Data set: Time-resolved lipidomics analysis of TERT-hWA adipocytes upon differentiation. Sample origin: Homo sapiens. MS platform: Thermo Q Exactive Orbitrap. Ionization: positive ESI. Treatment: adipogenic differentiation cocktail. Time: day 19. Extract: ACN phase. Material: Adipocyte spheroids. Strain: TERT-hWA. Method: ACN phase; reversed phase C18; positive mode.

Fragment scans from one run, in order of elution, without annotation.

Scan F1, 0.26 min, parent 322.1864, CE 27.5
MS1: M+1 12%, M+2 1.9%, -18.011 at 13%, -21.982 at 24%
55.9769 ... 40, 69.0237 ... 38, 90.9773 ... 71, 97.0074 ... 100, 107.9673 ... 51, 163.1335 ... 42, 180.8951 ... 42, 187.0970 ... 65, 205.0763 ... 34, 228.1323 ... 44

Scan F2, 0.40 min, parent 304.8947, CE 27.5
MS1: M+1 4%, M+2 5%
90.9773 ... 100, 97.0053 ... 3, 97.0083 ... 4

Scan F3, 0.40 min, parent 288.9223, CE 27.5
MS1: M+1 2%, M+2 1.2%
90.9773 ... 100, 97.0062 ... 2, 220.9348 ... 15

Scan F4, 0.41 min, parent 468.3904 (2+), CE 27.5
66.3994 ... 60, 66.4013 ... 69, 89.0604 ... 78, 97.0084 ... 40, 128.9540 ... 35, 133.0863 ... 100, 149.1176 ... 19, 164.9210 ... 18, 177.1126 ... 38, 283.1757 ... 73

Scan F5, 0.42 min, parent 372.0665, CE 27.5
74.9631 ... 32, 90.9773 ... 72, 97.0055 ... 38, 97.0083 ... 92, 98.9848 ... 98, 174.9924 ... 66, 204.0208 ... 40, 327.0783 ... 100, 353.8530 ... 37

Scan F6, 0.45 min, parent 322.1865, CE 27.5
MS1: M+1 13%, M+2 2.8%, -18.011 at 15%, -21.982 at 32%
59.0502 ... 30, 77.1053 ... 31, 97.0080 ... 89, 100.0834 ... 32, 107.9673 ... 33, 126.9722 ... 35, 157.0497 ... 58, 164.9207 ... 44, 187.0974 ... 100, 272.8336 ... 39

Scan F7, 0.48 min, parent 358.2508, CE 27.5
90.9774 ... 16, 91.0549 ... 61, 97.0064 ... 19, 149.0238 ... 32, 164.9209 ... 100, 205.0865 ... 14, 215.0835 ... 12, 222.8798 ... 50, 232.9081 ... 17, 254.2260 ... 9

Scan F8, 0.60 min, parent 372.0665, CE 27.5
90.9772 ... 97, 97.0059 ... 48, 97.0086 ... 89, 98.9847 ... 87, 105.9787 ... 39, 159.0416 ... 39, 174.9927 ... 100, 212.2523 ... 42, 241.2948 ... 42, 327.0787 ... 78

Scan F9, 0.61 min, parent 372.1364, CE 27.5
90.9773 ... 100, 97.0065 ... 75, 98.9848 ... 45, 149.9169 ... 16, 158.9645 ... 21, 164.9213 ... 21, 174.9926 ... 42, 277.9414 ... 18, 321.0316 ... 17, 327.0783 ... 41

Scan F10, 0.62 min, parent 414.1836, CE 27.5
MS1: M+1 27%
62.9500 ... 31, 80.9486 ... 39, 90.9773 ... 60, 96.0238 ... 37, 97.0062 ... 65, 132.1641 ... 43, 150.1211 ... 33, 164.9207 ... 54, 327.0779 ... 100, 406.9157 ... 36

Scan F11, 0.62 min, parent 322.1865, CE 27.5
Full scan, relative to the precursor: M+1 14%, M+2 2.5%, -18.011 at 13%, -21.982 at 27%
82.0092 ... 24, 89.0605 ... 25, 97.0069 ... 100, 107.9670 ... 31, 182.8708 ... 27, 184.9465 ... 24, 187.0970 ... 72, 194.8825 ... 25, 201.2021 ... 24, 277.2592 ... 24

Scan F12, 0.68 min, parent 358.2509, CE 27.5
91.0549 ... 73, 97.0060 ... 29, 149.0235 ... 38, 164.9208 ... 100, 181.7901 ... 9, 215.0837 ... 30, 221.9379 ... 10, 222.8796 ... 34, 232.9083 ... 11, 275.1409 ... 15

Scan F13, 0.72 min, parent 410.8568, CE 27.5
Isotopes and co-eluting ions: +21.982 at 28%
62.0410 ... 19, 76.0201 ... 17, 80.9485 ... 65, 90.9773 ... 30, 97.0078 ... 65, 103.9240 ... 17, 293.8290 ... 18, 327.0784 ... 100, 369.1250 ... 24, 383.2812 ... 18

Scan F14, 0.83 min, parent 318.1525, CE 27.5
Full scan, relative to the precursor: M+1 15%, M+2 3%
160.0973 ... 4, 200.0898 ... 32, 256.1160 ... 19, 286.1267 ... 100, 318.1528 ... 77

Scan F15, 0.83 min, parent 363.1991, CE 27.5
66.0440 ... 1, 90.9773 ... 48, 158.9644 ... 30, 226.9518 ... 3, 363.1996 ... 100

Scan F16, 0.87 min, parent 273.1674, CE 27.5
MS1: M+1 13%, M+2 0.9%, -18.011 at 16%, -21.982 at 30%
161.1004 ... 1, 273.1677 ... 100

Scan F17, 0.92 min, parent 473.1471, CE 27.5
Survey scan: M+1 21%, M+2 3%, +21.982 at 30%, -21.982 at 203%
59.0500 ... 1, 97.0078 ... 1, 205.0240 ... 1, 266.9799 ... 1, 409.1758 ... 39, 417.0851 ... 5, 473.1476 ... 100

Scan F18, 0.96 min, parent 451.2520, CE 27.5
83.0499 ... 12, 117.0105 ... 10, 165.0315 ... 20, 175.0157 ... 9, 331.1310 ... 100, 339.0398 ... 10, 377.0919 ... 39, 387.1938 ... 26, 395.1026 ... 49, 433.1548 ... 28

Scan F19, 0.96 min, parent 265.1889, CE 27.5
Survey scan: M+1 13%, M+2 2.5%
73.0655 ... 1, 80.9486 ... 2, 122.0718 ... 1, 181.0652 ... 4, 191.1047 ... 1, 265.1892 ... 100

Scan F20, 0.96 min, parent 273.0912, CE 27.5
96.9224 ... 1, 188.9687 ... 1, 273.0916 ... 100

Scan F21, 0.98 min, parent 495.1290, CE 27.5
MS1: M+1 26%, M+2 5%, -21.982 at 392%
55.0143 ... 5, 65.9694 ... 4, 65.9712 ... 23, 80.9485 ... 5, 82.9457 ... 4, 97.0068 ... 9, 198.8628 ... 3, 208.8499 ... 2, 459.4771 ... 2, 495.1297 ... 100

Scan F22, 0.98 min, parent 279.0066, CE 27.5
57.0708 ... 19, 59.0500 ... 6, 80.9486 ... 9, 82.9456 ... 5, 87.0811 ... 6, 149.0236 ... 100, 167.0343 ... 5, 191.0708 ... 15, 209.0813 ... 19, 219.0574 ... 21

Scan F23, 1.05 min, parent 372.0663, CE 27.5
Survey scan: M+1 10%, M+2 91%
80.9486 ... 38, 97.0073 ... 17, 98.9848 ... 100, 138.9069 ... 9, 159.0422 ... 17, 174.9926 ... 80, 196.8657 ... 14, 198.8629 ... 12, 235.0506 ... 11, 251.0003 ... 38

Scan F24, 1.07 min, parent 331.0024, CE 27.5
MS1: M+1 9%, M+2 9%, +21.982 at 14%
96.9223 ... 2, 98.9848 ... 100, 159.0420 ... 23, 174.9926 ... 7, 176.9895 ... 13, 237.0472 ... 2

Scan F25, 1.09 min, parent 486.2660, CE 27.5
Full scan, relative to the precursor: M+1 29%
66.0303 ... 3, 80.9486 ... 2, 119.0860 ... 100, 135.0808 ... 3, 441.2097 ... 6

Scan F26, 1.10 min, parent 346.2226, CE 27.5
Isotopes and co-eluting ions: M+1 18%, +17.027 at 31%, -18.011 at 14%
65.9546 ... 100, 65.9566 ... 25, 97.0060 ... 15, 98.9848 ... 28, 152.8643 ... 9, 172.9557 ... 22, 174.9531 ... 21, 175.9560 ... 12, 249.1977 ... 10, 286.1272 ... 18

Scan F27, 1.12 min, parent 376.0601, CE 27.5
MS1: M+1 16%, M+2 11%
80.9486 ... 63, 82.9457 ... 39, 97.0073 ... 77, 156.0793 ... 26, 157.1702 ... 82, 158.1740 ... 47, 184.7926 ... 26, 219.1749 ... 84, 220.1782 ... 100, 246.8022 ... 27

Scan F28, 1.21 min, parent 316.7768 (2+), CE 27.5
66.3979 ... 34, 80.9486 ... 100, 82.9457 ... 53, 97.0072 ... 11, 140.9038 ... 10, 155.0708 ... 12, 191.7676 ... 4, 198.8626 ... 14, 200.8606 ... 5, 540.4556 ... 5

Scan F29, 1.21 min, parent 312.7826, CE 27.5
57.0708 ... 5, 66.0106 ... 24, 80.9486 ... 78, 91.0549 ... 100, 138.9069 ... 7, 149.0237 ... 28, 159.0209 ... 6, 196.8656 ... 11, 209.0812 ... 5, 215.0835 ... 8

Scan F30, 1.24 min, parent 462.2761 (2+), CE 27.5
66.1513 ... 8, 66.1531 ... 35, 80.9485 ... 12, 97.0084 ... 10, 119.0860 ... 100, 120.0894 ... 68, 121.0928 ... 8, 135.0807 ... 23, 136.0841 ... 13, 417.2186 ... 10

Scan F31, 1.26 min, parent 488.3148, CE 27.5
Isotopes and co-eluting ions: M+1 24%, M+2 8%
60.0816 ... 3, 74.0972 ... 8, 80.9486 ... 7, 90.9772 ... 2, 97.0071 ... 5, 102.1283 ... 100, 196.8658 ... 2, 198.8625 ... 2, 216.9233 ... 3

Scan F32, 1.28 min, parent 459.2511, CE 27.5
80.9486 ... 100, 97.0079 ... 34, 164.9208 ... 43, 206.8946 ... 23, 216.9232 ... 22, 222.8801 ... 18, 343.1318 ... 18, 357.1277 ... 20, 358.1309 ... 23, 363.4015 ... 16

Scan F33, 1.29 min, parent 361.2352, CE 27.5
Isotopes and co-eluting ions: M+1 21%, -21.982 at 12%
94.0643 ... 2, 97.0065 ... 10, 105.0338 ... 3, 129.0186 ... 22, 164.9209 ... 9, 172.9568 ... 2, 185.0810 ... 16, 224.8767 ... 5, 232.9084 ... 3, 361.2356 ... 100

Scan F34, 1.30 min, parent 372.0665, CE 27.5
80.9485 ... 100, 82.9457 ... 61, 85.0668 ... 38, 97.0060 ... 59, 98.9848 ... 69, 174.9925 ... 54, 233.8118 ... 39, 251.0007 ... 50, 326.3645 ... 41, 327.0790 ... 82

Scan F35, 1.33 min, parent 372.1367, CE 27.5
80.9486 ... 69, 90.9775 ... 25, 97.0074 ... 67, 98.1207 ... 22, 98.9848 ... 42, 126.9064 ... 24, 174.9921 ... 27, 188.1725 ... 21, 307.8703 ... 23, 327.0782 ... 100

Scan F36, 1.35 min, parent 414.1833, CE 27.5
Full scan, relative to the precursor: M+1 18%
51.0662 ... 34, 71.0705 ... 34, 80.9485 ... 92, 82.9456 ... 62, 88.1127 ... 65, 90.9774 ... 57, 97.0068 ... 82, 103.0758 ... 44, 180.8950 ... 100, 327.0790 ... 84

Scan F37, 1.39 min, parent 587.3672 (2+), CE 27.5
89.0603 ... 31, 97.0085 ... 21, 105.0705 ... 100, 133.0864 ... 19, 177.1126 ... 13, 225.1285 ... 8, 271.0837 ... 8, 343.1327 ... 8, 933.3813 ... 8, 1117.9712 ... 7

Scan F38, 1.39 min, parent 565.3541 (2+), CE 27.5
87.0448 ... 8, 89.0604 ... 31, 97.0073 ... 18, 105.0704 ... 100, 121.0653 ... 10, 133.0862 ... 23, 177.1122 ... 9, 225.1283 ... 9, 300.4565 ... 5, 969.1592 ... 6

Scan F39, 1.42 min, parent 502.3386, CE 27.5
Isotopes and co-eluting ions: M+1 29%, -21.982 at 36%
66.9601 ... 39, 97.0053 ... 73, 97.0085 ... 100, 164.9212 ... 61, 233.0276 ... 40, 277.1251 ... 44, 400.2244 ... 45, 401.3816 ... 43, 415.9832 ... 40, 465.6931 ... 41

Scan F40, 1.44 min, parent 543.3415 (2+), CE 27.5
89.0604 ... 15, 97.0084 ... 7, 104.1076 ... 7, 105.0704 ... 100, 133.0864 ... 17, 164.9211 ... 9, 177.1127 ... 6, 184.0740 ... 6, 222.8788 ... 5, 485.0630 ... 11

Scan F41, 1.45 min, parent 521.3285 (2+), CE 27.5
87.0448 ... 5, 89.0605 ... 27, 97.0078 ... 10, 105.0705 ... 100, 106.0738 ... 8, 121.0654 ... 8, 133.0862 ... 20, 177.1124 ... 9, 227.7172 ... 4, 556.4182 ... 4

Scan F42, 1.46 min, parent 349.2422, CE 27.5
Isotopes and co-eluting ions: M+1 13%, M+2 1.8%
63.0914 ... 5, 66.9012 ... 5, 80.9486 ... 9, 82.9456 ... 11, 96.9225 ... 7, 97.0056 ... 11, 97.0085 ... 14, 164.9209 ... 100, 222.8795 ... 38, 278.2560 ... 5

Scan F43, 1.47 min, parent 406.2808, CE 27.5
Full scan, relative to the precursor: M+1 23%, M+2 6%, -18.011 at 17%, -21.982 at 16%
80.9486 ... 34, 82.9456 ... 30, 90.9774 ... 26, 96.9224 ... 15, 97.0058 ... 26, 164.9210 ... 100, 185.0815 ... 39, 220.9355 ... 15, 222.8797 ... 85, 289.7187 ... 16

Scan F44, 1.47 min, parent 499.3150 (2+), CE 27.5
89.0606 ... 16, 90.9775 ... 14, 97.0070 ... 15, 105.0704 ... 100, 133.0863 ... 23, 158.9645 ... 29, 164.9212 ... 13, 177.1131 ... 9, 225.1282 ... 8, 226.9519 ... 44

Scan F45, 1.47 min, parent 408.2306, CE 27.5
65.9294 ... 100, 80.9485 ... 20, 89.0605 ... 39, 97.0070 ... 35, 133.0862 ... 25, 164.9209 ... 49, 195.1234 ... 33, 222.8792 ... 42, 251.0474 ... 88, 311.1045 ... 22

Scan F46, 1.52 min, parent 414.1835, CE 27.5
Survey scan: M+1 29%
80.9487 ... 61, 90.9774 ... 95, 97.0056 ... 51, 97.0089 ... 83, 102.1285 ... 48, 119.0861 ... 61, 144.8313 ... 37, 164.9213 ... 34, 327.0794 ... 100, 369.1263 ... 89

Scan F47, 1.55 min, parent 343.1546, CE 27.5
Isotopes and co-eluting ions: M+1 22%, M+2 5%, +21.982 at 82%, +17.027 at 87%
66.0365 ... 18, 80.9486 ... 32, 90.9773 ... 14, 97.0059 ... 3, 105.0340 ... 42, 163.0757 ... 100, 164.9208 ... 13, 216.9238 ... 2, 224.8768 ... 2, 240.2324 ... 5

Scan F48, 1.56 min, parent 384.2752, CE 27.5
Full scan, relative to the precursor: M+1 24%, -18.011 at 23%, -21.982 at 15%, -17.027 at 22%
80.9486 ... 26, 97.0085 ... 34, 103.0760 ... 24, 164.9209 ... 22, 180.8950 ... 20, 195.1382 ... 32, 209.1172 ... 18, 237.1126 ... 100, 283.1546 ... 24, 293.1750 ... 22

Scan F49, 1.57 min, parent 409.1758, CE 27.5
80.9485 ... 12, 90.9772 ... 4, 97.0058 ... 8, 97.0087 ... 8, 164.9208 ... 28, 222.8795 ... 15, 224.8766 ... 5, 251.0471 ... 6, 395.8935 ... 5, 409.1763 ... 100

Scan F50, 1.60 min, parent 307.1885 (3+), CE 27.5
66.4013 ... 14, 66.4030 ... 5, 90.9774 ... 2, 97.0075 ... 4, 164.9208 ... 100, 180.8947 ... 6, 220.1775 ... 3, 238.8532 ... 3, 289.2163 ... 3, 307.1885 ... 55

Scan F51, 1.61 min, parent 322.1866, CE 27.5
65.9355 ... 32, 65.9374 ... 100, 80.9486 ... 25, 97.0083 ... 33, 116.8715 ... 11, 157.0500 ... 12, 161.0648 ... 11, 187.0968 ... 16, 202.0384 ... 10, 279.2471 ... 12

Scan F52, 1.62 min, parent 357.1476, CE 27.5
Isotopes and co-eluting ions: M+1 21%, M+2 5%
90.9773 ... 20, 97.0082 ... 12, 164.9207 ... 4, 180.8951 ... 3, 220.9350 ... 17, 263.1320 ... 3, 288.9228 ... 3, 313.1791 ... 3, 330.4070 ... 3, 357.1477 ... 100

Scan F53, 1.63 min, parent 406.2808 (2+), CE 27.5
66.4008 ... 100, 66.4025 ... 36, 80.9486 ... 26, 82.9456 ... 17, 97.0060 ... 32, 118.4269 ... 16, 121.6143 ... 17, 164.9211 ... 53, 185.0813 ... 33, 222.8790 ... 61

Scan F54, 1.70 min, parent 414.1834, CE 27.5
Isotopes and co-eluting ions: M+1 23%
65.9970 ... 100, 90.9773 ... 13, 97.0074 ... 35, 102.1251 ... 12, 102.1283 ... 69, 220.9349 ... 9, 229.0545 ... 9, 271.9874 ... 9, 292.2094 ... 11, 327.0782 ... 21

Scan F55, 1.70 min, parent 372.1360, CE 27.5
60.0817 ... 100, 65.9520 ... 97, 65.9540 ... 25, 97.0068 ... 39, 98.9846 ... 24, 107.0711 ... 14, 174.9926 ... 24, 286.0660 ... 15, 326.2156 ... 54, 327.0780 ... 29

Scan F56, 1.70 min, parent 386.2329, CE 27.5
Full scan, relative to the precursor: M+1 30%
74.0972 ... 100, 91.0548 ... 6, 97.0076 ... 13, 164.9209 ... 11, 171.1698 ... 5, 214.8577 ... 5, 232.9082 ... 6, 309.6866 ... 5, 327.0784 ... 14, 369.1267 ... 7

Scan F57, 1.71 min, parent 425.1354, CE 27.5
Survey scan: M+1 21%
90.9773 ... 15, 97.0065 ... 8, 134.0898 ... 3, 164.9207 ... 6, 220.9353 ... 16, 288.9235 ... 6, 306.8521 ... 15, 346.7297 ... 3, 357.1477 ... 100, 365.1942 ... 5

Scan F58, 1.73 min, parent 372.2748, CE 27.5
60.0816 ... 50, 66.0960 ... 28, 66.0979 ... 100, 90.9774 ... 52, 97.0059 ... 16, 97.0086 ... 27, 98.9847 ... 31, 107.0707 ... 27, 326.2157 ... 56, 327.0790 ... 32

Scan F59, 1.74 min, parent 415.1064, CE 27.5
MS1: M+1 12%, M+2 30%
80.9487 ... 33, 82.9457 ... 10, 90.9773 ... 19, 97.0077 ... 13, 119.0860 ... 62, 164.9208 ... 8, 220.9353 ... 18, 294.2480 ... 6, 343.0980 ... 5, 357.1478 ... 100

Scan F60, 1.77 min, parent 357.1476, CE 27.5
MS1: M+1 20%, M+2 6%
80.9484 ... 3, 82.9456 ... 3, 90.9773 ... 28, 97.0066 ... 9, 164.9211 ... 4, 180.8949 ... 4, 209.1848 ... 3, 220.9350 ... 19, 231.0788 ... 3, 357.1477 ... 100
